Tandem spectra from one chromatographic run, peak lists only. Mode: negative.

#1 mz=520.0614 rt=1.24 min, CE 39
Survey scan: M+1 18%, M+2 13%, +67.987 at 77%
mz = [102.9517, 112.9849, 124.0053, 125.0065, 125.9995, 181.9611, 237.0905, 238.0924, 239.0870, 300.8402, 309.1166]
intensity = [47, 246, 850, 30, 104, 95, 999, 110, 53, 36, 34]

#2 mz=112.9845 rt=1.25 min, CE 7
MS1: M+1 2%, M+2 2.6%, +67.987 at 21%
mz = [100.4656]
intensity = [999]

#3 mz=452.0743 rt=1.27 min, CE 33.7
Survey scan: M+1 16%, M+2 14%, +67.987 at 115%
mz = [102.9565, 104.9544, 112.9837, 113.0097, 124.0054, 125.0103, 126.0036, 180.0441, 181.9650, 187.0674, 237.0908, 238.0947, 240.0972, 257.9582]
intensity = [107, 63, 548, 75, 999, 93, 56, 56, 96, 58, 696, 98, 64, 44]

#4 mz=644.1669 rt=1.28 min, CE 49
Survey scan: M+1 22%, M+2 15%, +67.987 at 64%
mz = [102.9543, 112.9826, 124.0067, 181.9649, 235.0322, 237.0903, 238.0949, 239.0247, 239.0876]
intensity = [91, 119, 424, 60, 32, 999, 113, 34, 53]

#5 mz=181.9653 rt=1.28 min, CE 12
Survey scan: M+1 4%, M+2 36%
mz = [115.0381, 124.0054, 125.0091, 126.0028, 147.8903, 148.8920, 166.8694]
intensity = [50, 999, 47, 65, 63, 54, 79]

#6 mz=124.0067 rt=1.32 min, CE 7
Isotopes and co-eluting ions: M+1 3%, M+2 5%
mz = [124.0075, 124.2495]
intensity = [999, 36]

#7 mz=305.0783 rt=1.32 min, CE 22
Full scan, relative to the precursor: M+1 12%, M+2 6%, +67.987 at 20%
mz = [102.9571, 187.0776, 237.0899, 238.0923, 239.0821, 265.0100]
intensity = [97, 49, 999, 235, 74, 32]

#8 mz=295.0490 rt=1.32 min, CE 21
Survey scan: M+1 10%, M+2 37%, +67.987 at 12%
mz = [102.9567, 237.0901, 238.0922, 239.0867]
intensity = [47, 999, 110, 55]

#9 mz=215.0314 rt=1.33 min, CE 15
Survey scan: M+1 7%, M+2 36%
mz = [104.9544, 116.9958, 125.8758, 126.8793, 127.8637, 128.8758, 135.9052, 140.0120, 146.9987, 169.9698, 174.8620, 181.8848, 197.0025, 198.0894]
intensity = [501, 547, 375, 571, 999, 694, 214, 418, 799, 189, 485, 478, 480, 531]

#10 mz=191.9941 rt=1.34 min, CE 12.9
mz = [107.0117, 110.0361, 124.0075, 125.0115, 125.9788, 127.8657, 130.0839, 146.9992, 148.9552, 174.9852]
intensity = [77, 109, 999, 117, 73, 60, 51, 69, 63, 96]

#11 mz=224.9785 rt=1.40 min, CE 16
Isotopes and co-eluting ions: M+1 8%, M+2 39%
mz = [124.0138, 167.0203, 168.0238]
intensity = [377, 999, 69]

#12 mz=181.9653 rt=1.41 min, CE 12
mz = [107.9581, 114.0428, 124.0056, 126.0046, 138.8613, 140.9529, 147.8929, 165.8839]
intensity = [77, 45, 999, 41, 37, 36, 53, 82]

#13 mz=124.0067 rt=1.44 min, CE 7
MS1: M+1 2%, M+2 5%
mz = [106.9611, 106.9721, 124.0062]
intensity = [15, 55, 999]

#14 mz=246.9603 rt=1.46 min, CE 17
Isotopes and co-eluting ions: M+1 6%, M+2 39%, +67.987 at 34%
mz = [101.9512, 118.0035, 124.0018, 133.9958, 160.9819, 161.0045, 166.0122, 182.0116, 189.0017, 190.0074]
intensity = [46, 40, 31, 67, 99, 160, 399, 39, 999, 52]

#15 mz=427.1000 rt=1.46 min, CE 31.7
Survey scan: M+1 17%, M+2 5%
mz = [124.0144, 167.0200, 168.0215, 237.0915]
intensity = [150, 999, 44, 34]

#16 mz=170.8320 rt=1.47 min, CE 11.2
mz = [116.0411, 128.8736, 130.9394, 134.8561, 136.8372, 136.8619, 155.9118, 170.8306]
intensity = [474, 247, 420, 481, 324, 426, 235, 999]

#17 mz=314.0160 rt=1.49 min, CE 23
mz = [112.9844, 124.0146, 161.0091, 166.0128, 167.0198, 168.0171, 189.0014, 201.8298, 219.8456, 246.9610, 248.9612]
intensity = [49, 228, 100, 39, 999, 92, 340, 41, 32, 80, 33]

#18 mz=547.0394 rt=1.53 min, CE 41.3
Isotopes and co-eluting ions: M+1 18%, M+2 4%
mz = [124.0141, 167.0199, 168.0238]
intensity = [81, 999, 54]

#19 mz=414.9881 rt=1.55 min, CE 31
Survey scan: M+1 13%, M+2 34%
mz = [124.0140, 167.0192, 168.0220]
intensity = [131, 999, 48]

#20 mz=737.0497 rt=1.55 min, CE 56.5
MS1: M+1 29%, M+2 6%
mz = [124.0151, 167.0194, 168.0240, 189.0028, 253.9890, 400.9914]
intensity = [70, 999, 77, 44, 209, 154]

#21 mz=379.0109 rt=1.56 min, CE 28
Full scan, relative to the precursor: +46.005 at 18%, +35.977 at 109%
mz = [124.0125, 124.0331, 161.0085, 166.0032, 167.0189, 168.0042, 168.0227, 188.9961, 189.0179, 253.9923, 275.0198]
intensity = [181, 32, 40, 32, 999, 32, 130, 87, 37, 54, 34]

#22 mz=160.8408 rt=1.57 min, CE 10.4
mz = [118.0080, 118.8832, 124.0129, 141.8685, 160.8418]
intensity = [215, 387, 46, 132, 999]

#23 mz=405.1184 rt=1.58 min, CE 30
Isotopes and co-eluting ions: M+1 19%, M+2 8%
mz = [124.0147, 166.0154, 167.0204, 168.0157, 237.0911, 238.0936, 239.0935, 240.9454]
intensity = [218, 51, 886, 41, 999, 66, 58, 92]

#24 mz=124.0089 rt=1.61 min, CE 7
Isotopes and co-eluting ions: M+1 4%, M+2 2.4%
mz = [122.1536, 124.0064]
intensity = [21, 999]

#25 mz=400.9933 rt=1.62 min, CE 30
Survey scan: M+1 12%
mz = [111.9923, 124.0058, 161.0048, 166.0115, 167.0197, 168.0158, 188.9996, 237.0907, 238.0000, 253.0041, 253.9571, 253.9866, 254.9901, 308.0128]
intensity = [126, 108, 95, 150, 999, 103, 616, 100, 117, 123, 319, 898, 122, 139]

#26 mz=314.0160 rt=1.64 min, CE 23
mz = [124.0136, 161.0047, 166.0093, 167.0188, 168.0025, 168.0238, 188.9951, 201.8142, 201.8338, 219.8407, 225.8665, 241.8410, 243.8363, 246.9623]
intensity = [259, 86, 86, 999, 38, 152, 183, 68, 73, 77, 44, 37, 48, 46]

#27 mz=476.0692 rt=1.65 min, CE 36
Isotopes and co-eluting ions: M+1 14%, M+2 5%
mz = [124.0134, 166.0147, 167.0195, 168.0199]
intensity = [152, 39, 999, 68]

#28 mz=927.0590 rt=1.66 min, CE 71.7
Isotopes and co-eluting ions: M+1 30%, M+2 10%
mz = [124.0134, 167.0177, 168.0267, 237.9497, 253.9880, 254.9748, 308.0119, 346.8787, 357.9891, 400.9225, 400.9913, 401.9964, 415.9279, 793.8281]
intensity = [132, 999, 77, 93, 399, 77, 104, 68, 102, 69, 551, 117, 59, 90]

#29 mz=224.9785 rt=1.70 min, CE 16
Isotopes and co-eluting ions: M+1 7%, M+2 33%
mz = [123.9972, 124.0135, 167.0200, 168.0239, 169.0006, 182.9478]
intensity = [129, 419, 999, 173, 35, 32]

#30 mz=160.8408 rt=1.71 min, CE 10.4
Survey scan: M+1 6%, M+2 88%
mz = [119.9672, 125.8618, 129.8528, 145.8623, 160.8418]
intensity = [788, 359, 302, 363, 999]

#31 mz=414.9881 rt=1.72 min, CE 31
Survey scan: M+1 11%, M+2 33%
mz = [106.9793, 124.0091, 125.0066, 166.0208, 167.0188, 168.0224, 188.9972, 203.8058, 204.8328, 237.0710, 237.0882, 247.9751, 260.9605, 359.0435]
intensity = [72, 125, 44, 44, 999, 195, 58, 55, 45, 113, 144, 50, 48, 80]

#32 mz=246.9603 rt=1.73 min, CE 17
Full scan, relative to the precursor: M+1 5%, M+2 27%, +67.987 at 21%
mz = [122.9918, 124.0018, 127.0251, 128.0326, 133.9965, 161.0087, 163.0351, 166.0138, 178.9392, 180.9187, 188.9629, 189.0009, 189.9941, 229.8710]
intensity = [276, 173, 156, 198, 186, 167, 135, 506, 196, 300, 131, 999, 181, 170]

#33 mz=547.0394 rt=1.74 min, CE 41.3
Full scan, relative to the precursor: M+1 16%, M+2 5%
mz = [124.0133, 135.9992, 166.0166, 167.0179, 168.0165, 187.9969, 217.9205, 218.0078, 223.9751, 235.9103, 239.0842, 332.9822, 356.9679, 359.0493]
intensity = [90, 97, 999, 749, 412, 124, 90, 87, 144, 86, 109, 126, 84, 107]

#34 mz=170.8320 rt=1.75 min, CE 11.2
mz = [101.0040, 102.8773, 124.9989, 129.0104, 134.8650, 136.8592, 136.9345, 145.0335, 170.8306]
intensity = [161, 259, 242, 308, 74, 999, 302, 257, 688]

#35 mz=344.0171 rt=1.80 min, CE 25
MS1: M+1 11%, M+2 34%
mz = [124.0053, 166.0174, 166.9972, 167.0191, 168.0125, 168.0274, 187.9996, 218.0095, 225.9741]
intensity = [49, 999, 48, 80, 63, 54, 34, 65, 34]

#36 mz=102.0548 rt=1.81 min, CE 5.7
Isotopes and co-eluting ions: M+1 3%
mz = [102.0542, 102.2712]
intensity = [999, 52]

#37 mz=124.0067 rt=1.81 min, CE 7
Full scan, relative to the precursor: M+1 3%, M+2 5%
mz = [123.9973, 124.0075]
intensity = [770, 999]

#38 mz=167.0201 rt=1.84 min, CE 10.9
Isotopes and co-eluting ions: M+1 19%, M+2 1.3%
mz = [100.0384, 122.0030, 123.0332, 124.0140, 125.0158, 132.8469, 132.8629, 134.8648, 167.0204]
intensity = [452, 69, 123, 999, 225, 160, 227, 66, 356]

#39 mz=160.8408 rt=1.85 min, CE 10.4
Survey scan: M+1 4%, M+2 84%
mz = [103.0250, 103.0385, 103.1427, 114.9596, 118.0291, 119.0460, 124.8908, 142.0915, 143.8621, 144.8954, 160.8404]
intensity = [540, 433, 31, 299, 105, 74, 288, 71, 303, 121, 999]

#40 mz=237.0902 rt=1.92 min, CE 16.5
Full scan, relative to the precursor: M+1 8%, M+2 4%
mz = [102.9579, 106.9829, 141.8643, 149.9986, 156.9052, 158.9079, 170.8906, 202.9257, 203.8296, 207.0599, 207.0746, 209.0781, 218.9851, 237.0891]
intensity = [29, 42, 28, 39, 31, 48, 47, 30, 32, 57, 36, 70, 29, 999]

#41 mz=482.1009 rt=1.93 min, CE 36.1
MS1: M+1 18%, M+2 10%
mz = [105.9952, 112.0148, 128.0323, 141.0619, 143.0449, 144.0304, 144.0421, 146.0464, 165.0640, 167.0292, 175.0202, 179.0438, 185.0119, 210.0866]
intensity = [178, 121, 999, 143, 705, 312, 150, 145, 159, 154, 186, 263, 138, 332]

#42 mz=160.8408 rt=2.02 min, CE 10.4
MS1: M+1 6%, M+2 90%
mz = [100.9549, 103.0126, 103.0370, 104.0395, 116.9706, 118.0309, 119.0231, 124.0056, 132.8660, 143.8617, 145.8981, 160.8402]
intensity = [159, 50, 515, 302, 107, 75, 87, 237, 48, 83, 372, 999]

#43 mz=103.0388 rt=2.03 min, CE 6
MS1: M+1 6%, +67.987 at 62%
mz = [102.4721, 103.0402]
intensity = [218, 999]

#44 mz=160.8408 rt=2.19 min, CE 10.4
mz = [143.8669, 145.8640, 160.8417]
intensity = [47, 79, 999]

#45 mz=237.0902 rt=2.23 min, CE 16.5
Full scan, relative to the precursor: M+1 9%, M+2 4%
mz = [101.9403, 103.0402, 106.9676, 106.9807, 108.9766, 114.9975, 149.8878, 152.0397, 154.9913, 160.9467, 174.8551, 193.0639, 193.9597, 237.0887]
intensity = [24, 25, 34, 37, 40, 32, 29, 26, 46, 30, 27, 59, 36, 999]

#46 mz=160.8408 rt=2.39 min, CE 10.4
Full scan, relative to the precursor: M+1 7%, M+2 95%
mz = [116.8765, 118.9045, 120.9341, 143.8635, 160.8408]
intensity = [264, 354, 653, 826, 999]

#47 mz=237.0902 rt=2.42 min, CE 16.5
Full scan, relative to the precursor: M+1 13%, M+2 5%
mz = [106.9805, 109.0601, 122.9721, 122.9960, 137.0168, 141.8498, 170.8936, 200.9613, 201.8360, 207.0682, 208.0870, 218.9850, 235.0576, 237.0883]
intensity = [17, 31, 23, 26, 16, 12, 27, 37, 29, 30, 36, 16, 29, 999]

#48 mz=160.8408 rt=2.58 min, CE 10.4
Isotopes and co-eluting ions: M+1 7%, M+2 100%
mz = [116.9710, 118.0302, 120.9375, 125.8968, 129.8540, 144.1420, 160.8372]
intensity = [308, 834, 110, 57, 706, 131, 999]

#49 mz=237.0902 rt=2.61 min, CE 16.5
mz = [102.9534, 106.9613, 106.9797, 108.9765, 126.8714, 141.8685, 149.9221, 168.8647, 174.8583, 193.0640, 194.0661, 201.8260, 207.0786, 237.0899]
intensity = [32, 53, 64, 30, 24, 20, 19, 14, 31, 49, 67, 21, 17, 999]

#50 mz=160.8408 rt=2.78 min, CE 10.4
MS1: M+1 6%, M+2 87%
mz = [113.8906, 113.9092, 120.9225, 125.8733, 160.8418]
intensity = [156, 27, 131, 76, 999]

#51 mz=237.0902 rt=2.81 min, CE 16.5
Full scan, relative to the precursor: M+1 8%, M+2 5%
mz = [102.9558, 106.9680, 106.9770, 136.0041, 170.8653, 180.9232, 191.0464, 191.9764, 192.9814, 193.0658, 195.0234, 207.0936, 235.0684, 237.0890]
intensity = [46, 58, 52, 30, 43, 42, 27, 38, 30, 59, 32, 30, 48, 999]

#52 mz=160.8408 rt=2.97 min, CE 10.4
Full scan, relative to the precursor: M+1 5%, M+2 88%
mz = [125.8609, 129.8541]
intensity = [999, 389]

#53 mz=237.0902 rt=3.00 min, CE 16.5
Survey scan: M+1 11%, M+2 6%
mz = [106.9626, 107.9835, 120.0092, 132.0206, 146.9354, 148.9387, 170.8758, 185.8541, 192.8651, 195.0427, 203.8277, 218.8509, 220.8952, 237.0862]
intensity = [39, 24, 48, 25, 24, 46, 21, 64, 22, 31, 29, 28, 27, 999]

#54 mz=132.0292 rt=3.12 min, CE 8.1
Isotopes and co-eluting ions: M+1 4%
mz = [105.0435, 114.9858, 115.0014, 116.0036, 116.0222, 119.9174, 132.0312]
intensity = [124, 272, 608, 137, 28, 136, 999]

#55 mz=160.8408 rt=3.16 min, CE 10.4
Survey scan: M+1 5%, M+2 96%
mz = [119.0129, 125.8756, 129.8663]
intensity = [999, 743, 431]

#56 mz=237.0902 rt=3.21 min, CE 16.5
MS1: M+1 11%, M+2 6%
mz = [106.9615, 106.9795, 107.8960, 128.0104, 152.0140, 161.0135, 163.9110, 179.0529, 192.8619, 200.9009, 203.8195, 219.0796, 219.9201, 237.0906]
intensity = [80, 145, 34, 41, 39, 34, 25, 31, 57, 26, 45, 82, 54, 999]

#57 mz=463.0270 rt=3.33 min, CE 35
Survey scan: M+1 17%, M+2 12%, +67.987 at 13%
mz = [145.9597, 167.9926, 182.9985, 192.9923, 208.9850, 209.0328, 223.0093, 241.0067, 252.0039, 252.0367, 292.0272, 298.0142, 310.0381, 342.0081]
intensity = [366, 288, 298, 375, 345, 305, 296, 717, 428, 936, 421, 578, 819, 999]

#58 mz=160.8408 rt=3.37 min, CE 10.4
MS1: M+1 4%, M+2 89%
mz = [125.8694, 160.8420]
intensity = [148, 999]

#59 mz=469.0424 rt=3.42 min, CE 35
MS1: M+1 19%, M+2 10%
mz = [128.0347, 150.0155, 160.0074, 167.0432, 193.0507, 219.0264, 225.0314, 236.0636, 248.0269, 286.0131, 304.0479, 316.0536, 326.0331, 348.0224]
intensity = [598, 551, 245, 465, 586, 248, 392, 999, 253, 265, 400, 616, 341, 255]

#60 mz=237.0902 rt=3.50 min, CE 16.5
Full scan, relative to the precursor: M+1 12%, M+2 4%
mz = [101.9423, 105.9086, 106.9757, 124.8556, 138.0090, 158.8990, 174.8537, 178.9058, 193.0541, 195.1108, 198.9380, 207.0736, 226.0175, 237.0862]
intensity = [73, 55, 42, 46, 42, 36, 33, 48, 35, 51, 48, 34, 46, 999]

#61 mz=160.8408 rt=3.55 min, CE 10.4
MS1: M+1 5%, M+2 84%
mz = [118.0191, 160.8415]
intensity = [155, 999]

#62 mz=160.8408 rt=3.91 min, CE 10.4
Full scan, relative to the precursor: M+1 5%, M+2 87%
mz = [145.8492, 160.8443]
intensity = [60, 999]

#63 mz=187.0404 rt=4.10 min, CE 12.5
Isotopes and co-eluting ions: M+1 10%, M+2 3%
mz = [115.0195, 116.0235, 117.0268, 187.0401]
intensity = [999, 86, 35, 396]

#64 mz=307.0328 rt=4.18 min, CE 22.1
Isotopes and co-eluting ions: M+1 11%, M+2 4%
mz = [128.9771, 137.8659, 140.9837, 143.0017, 144.0041, 145.0846, 200.9682, 214.9557, 214.9859, 215.9911, 216.9634, 216.9983, 217.9660, 217.9882]
intensity = [198, 85, 148, 860, 77, 72, 251, 180, 999, 130, 102, 212, 73, 77]

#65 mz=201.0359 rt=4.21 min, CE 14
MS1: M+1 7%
mz = [113.9847, 116.0043, 127.0208, 128.9548, 129.9888, 131.0302, 158.9869, 163.8114, 164.8330, 165.8331, 166.8006, 166.8340, 185.0595, 187.9905]
intensity = [68, 93, 140, 59, 83, 72, 87, 63, 999, 97, 164, 316, 66, 357]

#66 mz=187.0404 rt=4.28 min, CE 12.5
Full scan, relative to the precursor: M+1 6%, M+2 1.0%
mz = [115.0199, 117.0265, 144.0224, 187.0376]
intensity = [999, 41, 33, 287]

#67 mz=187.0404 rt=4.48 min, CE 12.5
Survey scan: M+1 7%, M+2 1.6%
mz = [115.0192, 116.0116, 116.0235, 127.0386, 140.9988, 145.0177, 187.0415]
intensity = [999, 175, 85, 32, 38, 32, 834]

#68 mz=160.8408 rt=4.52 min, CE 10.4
mz = [116.0411, 119.0083, 119.0349, 143.8662, 160.8403]
intensity = [205, 269, 469, 496, 999]

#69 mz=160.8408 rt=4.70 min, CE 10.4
mz = [116.9883, 117.0372, 118.0264, 129.8577, 143.8661, 145.8800, 160.8419]
intensity = [349, 113, 106, 257, 92, 71, 999]

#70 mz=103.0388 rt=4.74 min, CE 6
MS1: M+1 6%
mz = [103.0232, 103.0383]
intensity = [999, 749]

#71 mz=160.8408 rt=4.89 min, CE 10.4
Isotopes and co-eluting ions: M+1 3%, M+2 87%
mz = [103.0352, 118.0149, 118.0301, 119.0230, 125.8655, 130.9673, 160.8404]
intensity = [79, 103, 241, 228, 132, 203, 999]

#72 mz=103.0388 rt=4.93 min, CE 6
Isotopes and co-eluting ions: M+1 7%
mz = [103.0154, 103.0409]
intensity = [164, 999]

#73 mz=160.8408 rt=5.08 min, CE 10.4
mz = [104.0430, 116.9656, 118.0187, 118.0332, 142.8822, 142.9907, 160.8415]
intensity = [307, 228, 240, 90, 200, 88, 999]

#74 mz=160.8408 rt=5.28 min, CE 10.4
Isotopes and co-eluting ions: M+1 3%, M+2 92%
mz = [118.0252, 119.0361]
intensity = [999, 360]

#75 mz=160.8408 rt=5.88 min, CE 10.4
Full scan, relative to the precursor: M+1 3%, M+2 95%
mz = [118.0296, 119.0239]
intensity = [999, 578]

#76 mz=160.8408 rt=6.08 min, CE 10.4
mz = [107.0333, 119.0055, 128.8705, 129.8381, 160.8425]
intensity = [245, 331, 234, 188, 999]

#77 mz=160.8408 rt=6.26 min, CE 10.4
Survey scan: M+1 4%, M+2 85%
mz = [118.0117, 129.8452, 160.8425]
intensity = [150, 74, 999]

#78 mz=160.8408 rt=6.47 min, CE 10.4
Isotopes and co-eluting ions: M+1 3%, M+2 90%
mz = [102.9825, 116.9845, 118.0300, 160.8410]
intensity = [132, 106, 113, 999]

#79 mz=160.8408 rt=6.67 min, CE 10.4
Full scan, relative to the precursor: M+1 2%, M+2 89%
mz = [101.9298, 119.0308, 119.0506, 120.9641, 160.8412]
intensity = [106, 173, 202, 164, 999]

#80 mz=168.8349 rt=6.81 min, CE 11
mz = [104.9863, 132.8670, 134.8571, 141.0485, 153.0786, 168.8356]
intensity = [350, 352, 287, 420, 942, 999]

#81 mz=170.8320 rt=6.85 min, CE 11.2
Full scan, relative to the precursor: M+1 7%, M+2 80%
mz = [104.9966, 112.9627, 134.8651, 136.8545, 144.0337, 152.9918, 170.8327]
intensity = [314, 187, 86, 109, 300, 121, 999]

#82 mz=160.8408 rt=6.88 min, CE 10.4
mz = [133.1480, 143.8456, 160.8420]
intensity = [113, 103, 999]

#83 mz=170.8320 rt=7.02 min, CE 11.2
mz = [127.0766, 129.9991, 134.8489, 134.8624, 136.8610, 136.9195, 154.9338]
intensity = [440, 262, 817, 871, 159, 684, 999]

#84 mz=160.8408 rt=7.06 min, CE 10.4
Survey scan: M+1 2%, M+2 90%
mz = [160.8244, 160.8425, 160.8759]
intensity = [339, 999, 17]

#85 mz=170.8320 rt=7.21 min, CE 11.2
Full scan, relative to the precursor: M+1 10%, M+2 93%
mz = [111.0805, 115.0399, 130.9631, 134.8370, 134.8772, 136.9149, 136.9353, 154.9213, 170.8332]
intensity = [911, 164, 196, 999, 115, 471, 219, 82, 971]

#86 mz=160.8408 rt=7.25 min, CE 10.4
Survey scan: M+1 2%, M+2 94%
mz = [101.9924, 102.0318, 142.9742, 160.8408]
intensity = [48, 27, 244, 999]

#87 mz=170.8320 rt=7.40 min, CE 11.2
mz = [110.9901, 134.8646, 136.9187, 136.9393, 170.8306]
intensity = [126, 31, 179, 62, 999]

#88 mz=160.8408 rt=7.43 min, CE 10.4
mz = [118.0262, 160.8385]
intensity = [261, 999]

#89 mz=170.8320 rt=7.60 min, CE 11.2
mz = [170.8075, 170.8303, 171.0180, 171.0305]
intensity = [658, 999, 922, 272]

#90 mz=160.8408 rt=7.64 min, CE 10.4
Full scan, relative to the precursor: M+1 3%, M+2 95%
mz = [134.0132, 160.8402]
intensity = [62, 999]

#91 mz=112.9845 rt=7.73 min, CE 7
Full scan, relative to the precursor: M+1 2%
mz = [112.9635, 112.9842, 113.0061]
intensity = [306, 999, 206]

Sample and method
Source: Homo sapiens
Instrument: Agilent 6550 QTOF
Study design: Case-control metabolomics of follicular fluid from women undergoing IVF, comparing women with unexplained infertility to controls whose male partners had abnormal semen parameters. Samples were analysed by HILIC and reversed-phase LC-MS/MS in positive and negative modes.
Preparation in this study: Chloroform-methanol (2:1) extraction split into aqueous and organic fractions, reconstituted in methanol-water with reserpine internal standard; HILIC and RPLC on Agilent 6550 Q-TOF, positive and negative ionization.
Material: follicular fluid
Method: HILIC negative mode
Sample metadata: sample source: Follicular fluid; fertility status: Control
Data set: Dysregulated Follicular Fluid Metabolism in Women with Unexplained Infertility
